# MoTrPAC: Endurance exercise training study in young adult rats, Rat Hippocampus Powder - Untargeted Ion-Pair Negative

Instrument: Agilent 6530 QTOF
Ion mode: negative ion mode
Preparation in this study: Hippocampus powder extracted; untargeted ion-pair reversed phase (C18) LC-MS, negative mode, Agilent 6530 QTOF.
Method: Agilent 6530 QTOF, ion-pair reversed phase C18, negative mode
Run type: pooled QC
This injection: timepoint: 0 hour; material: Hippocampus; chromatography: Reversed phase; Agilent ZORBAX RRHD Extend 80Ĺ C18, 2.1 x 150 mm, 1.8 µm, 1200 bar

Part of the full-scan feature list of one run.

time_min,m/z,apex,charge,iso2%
4.64,580.021,7.1e2,-,-
4.64,498.020,6.5e2,-,-
4.66,234.976,9.3e2,-,-
4.66,619.009,8.1e2,-,-
4.66,574.944,7.5e2,-,-
4.68,130.944,2.1e3,-,-
4.68,1122.953,7.3e2,-,-
4.71,732.926,8.6e2,-,-
4.71,792.962,7.7e2,-,-
4.73,1080.940,8.4e2,-,-
4.73,652.927,7.8e2,-,-
4.73,631.957,7.7e2,-,-
4.74,141.017,1.5e3,-,-
4.74,632.955,7.6e2,-,-
4.74,504.039,6.5e2,-,-
4.76,480.985,1.0e3,-,-
4.76,392.965,7.9e2,-,-
4.81,574.946,8.0e2,-,-
4.81,707.881,7.4e2,-,-
4.83,966.000,7.7e2,-,-
4.83,586.940,7.6e2,-,-
4.86,1122.962,7.7e2,-,-
4.88,428.024,9.6e2,-,-
4.88,610.913,8.3e2,-,-
4.89,474.969,1.2e3,-,-
4.89,705.881,7.0e2,-,-
4.91,487.100,2.2e3,-,-
4.91,605.036,1.5e3,-,-
4.91,132.923,8.9e2,-,-
4.94,159.941,1.1e3,-,-
4.94,631.954,8.5e2,-,-
4.96,556.971,1.0e3,-,-
4.96,538.998,9.1e2,-,-
4.96,569.103,8.7e2,-,-
4.96,523.907,7.1e2,-,-
4.98,529.924,1.2e3,-,-
4.98,511.952,9.0e2,-,-
4.98,756.946,7.9e2,-,-
4.98,658.945,7.5e2,-,-
5.01,291.989,8.4e2,-,-
5.01,652.928,7.7e2,-,-
5.03,605.911,8.8e2,-,-
5.04,593.953,1.0e3,-,-
5.04,744.926,8.5e2,-,-
5.04,199.852,6.8e2,-,-
5.06,531.920,8.1e2,-,-
5.06,574.959,7.2e2,-,-
5.06,435.969,6.8e2,-,-
5.08,532.927,7.7e2,-,-
5.08,201.956,7.4e2,-,-
5.08,638.974,7.1e2,-,-
5.08,580.982,6.9e2,-,-
5.09,429.950,8.6e2,-,-
5.14,118.925,1.1e3,-,-
5.14,687.911,9.7e2,-,-
5.14,629.924,8.7e2,-,-
5.14,1052.951,8.1e2,-,-
5.16,426.085,1.3e3,-,-
5.16,692.919,7.3e2,-,-
5.17,216.854,1.1e3,-,-
5.17,792.875,6.8e2,-,-
5.19,556.970,1.0e3,-,-
5.19,705.883,7.5e2,-,-
5.19,447.920,6.6e2,-,-
5.22,141.016,9.5e2,-,-
5.22,736.828,6.7e2,-,-
5.26,445.053,1.9e3,-,-
5.26,611.925,1.0e3,-,-
5.26,774.908,6.6e2,-,-
5.27,234.976,1.1e3,-,-
5.27,665.856,7.0e2,-,-
5.29,729.894,7.9e2,-,-
5.29,674.941,6.8e2,1,-
5.29,698.920,6.6e2,-,-
5.32,573.964,9.6e2,-,-
5.32,638.967,8.8e2,-,-
5.32,780.834,6.6e2,-,-
5.34,529.928,9.8e2,-,-
5.34,760.898,8.9e2,-,-
5.37,59.015,6.6e2,-,-
5.44,689.907,8.4e2,-,-
5.44,693.924,6.5e2,-,-
5.46,529.921,7.7e2,-,-
5.46,638.864,6.7e2,-,-
5.46,704.907,6.6e2,-,-
5.49,141.017,8.0e2,-,-
5.51,1080.942,6.6e2,-,-
5.52,705.884,6.8e2,-,-
5.52,580.923,6.6e2,-,-
5.54,159.940,1.3e3,-,-
5.54,132.924,8.5e2,-,-
5.56,273.039,2.1e3,-,-
5.56,547.083,9.3e2,-,-
5.59,234.976,1.4e3,-,-
5.61,566.937,7.8e2,-,-
5.61,680.817,7.0e2,-,-
5.62,485.030,1.0e3,-,-
5.62,433.177,9.6e2,-,-
5.66,141.017,1.2e3,-,-
5.66,201.957,9.9e2,-,-
5.66,1052.948,7.4e2,-,-
5.67,648.199,1.9e3,-,-
5.67,722.895,8.1e2,-,-
5.67,429.948,7.2e2,-,-
5.69,439.044,2.1e3,-,-
5.69,382.031,1.2e3,-,-
5.69,475.011,8.1e2,-,-
5.71,529.924,1.0e3,-,-
5.72,554.981,1.2e3,-,-
5.72,291.988,9.3e2,-,-
5.74,118.925,1.1e3,-,-
5.74,586.937,8.3e2,1,-
5.74,631.953,7.8e2,-,-
5.77,217.003,1.4e3,-,-
5.79,628.922,8.4e2,-,-
5.79,504.935,7.7e2,-,-
5.79,629.924,7.6e2,-,-
5.79,234.977,6.7e2,-,-
5.81,1051.947,1.5e3,-,-
5.81,216.854,7.4e2,-,-
5.84,982.020,7.3e2,-,-
5.89,130.945,2.0e3,-,-
5.89,191.020,1.9e3,-,-
5.89,59.015,1.3e3,-,-
5.89,129.019,6.7e2,-,-
5.91,209.030,1.3e3,-,-
5.91,308.098,8.9e2,-,-
5.92,966.000,9.6e2,-,-
5.96,1023.977,1.9e3,1,-
5.97,582.068,2.5e3,-,-
5.97,730.180,2.2e3,-,-
5.97,298.024,2.1e3,-,-
5.97,196.895,1.5e3,-,-
5.97,526.824,1.4e3,-,-
5.97,179.997,1.3e3,-,-
5.97,78.960,1.1e3,-,-
5.99,176.936,1.6e3,-,-
5.99,680.044,1.5e3,-,-
5.99,624.800,1.3e3,-,-
5.99,390.900,1.2e3,-,-
5.99,762.731,8.3e2,-,-
5.99,488.878,7.2e2,-,-
6.01,96.970,2.6e3,-,-
6.01,800.002,2.3e3,1,-
6.01,532.841,2.2e3,-,-
6.01,630.818,1.9e3,-,-
6.01,836.096,1.9e3,-,-
6.01,842.737,1.5e3,-,-
6.01,962.697,9.8e2,-,-
6.01,412.883,9.7e2,-,-
6.01,314.904,9.4e2,-,-
6.01,618.161,9.2e2,-,-
6.01,1054.031,9.2e2,-,-
6.01,919.963,7.8e2,-,-
6.01,956.681,7.3e2,-,-
6.02,744.758,2.5e3,-,-
6.02,750.777,1.7e3,-,-
6.02,137.892,1.5e3,-,-
6.02,434.864,1.5e3,-,-
6.02,864.718,1.5e3,-,-
6.02,652.800,1.4e3,-,-
6.02,766.742,9.5e2,-,-
6.04,456.011,1.7e3,1,73
6.04,132.900,1.4e3,-,-
6.04,646.781,1.4e3,-,-
6.04,611.146,1.2e3,-,-
6.16,153.869,1.0e3,-,-
6.19,399.948,8.0e2,-,-
6.19,99.926,6.6e2,-,-
6.21,155.865,1.1e3,-,-
6.24,958.973,1.2e3,-,-
6.34,197.808,6.9e2,-,-
6.37,407.322,8.4e2,-,-
6.44,395.053,8.8e2,-,-
6.46,406.317,1.4e3,-,-
6.46,422.060,1.2e3,-,-
6.46,525.047,7.8e2,-,-
6.47,389.038,1.4e3,-,-
6.47,307.035,1.4e3,-,-
6.47,549.035,1.2e3,-,-
6.47,537.080,1.1e3,-,-
6.47,583.056,8.5e2,-,-
6.47,370.221,8.1e2,-,-
6.47,474.968,6.7e2,-,-
6.49,459.005,1.8e3,-,-
6.49,346.990,1.2e3,-,-
6.49,448.977,8.9e2,-,-
6.51,425.066,2.3e3,-,-
6.51,501.052,2.2e3,-,-
6.51,643.078,1.2e3,-,-
6.51,477.055,1.1e3,-,-
6.51,534.072,1.0e3,-,-
6.51,661.047,7.7e2,-,-
6.51,637.053,7.5e2,-,-
6.51,450.976,7.5e2,-,-
6.51,495.033,6.5e2,-,-
6.52,483.023,1.5e3,-,-
6.52,471.041,1.4e3,-,-
6.52,589.017,1.1e3,-,-
6.52,441.030,9.2e2,-,-
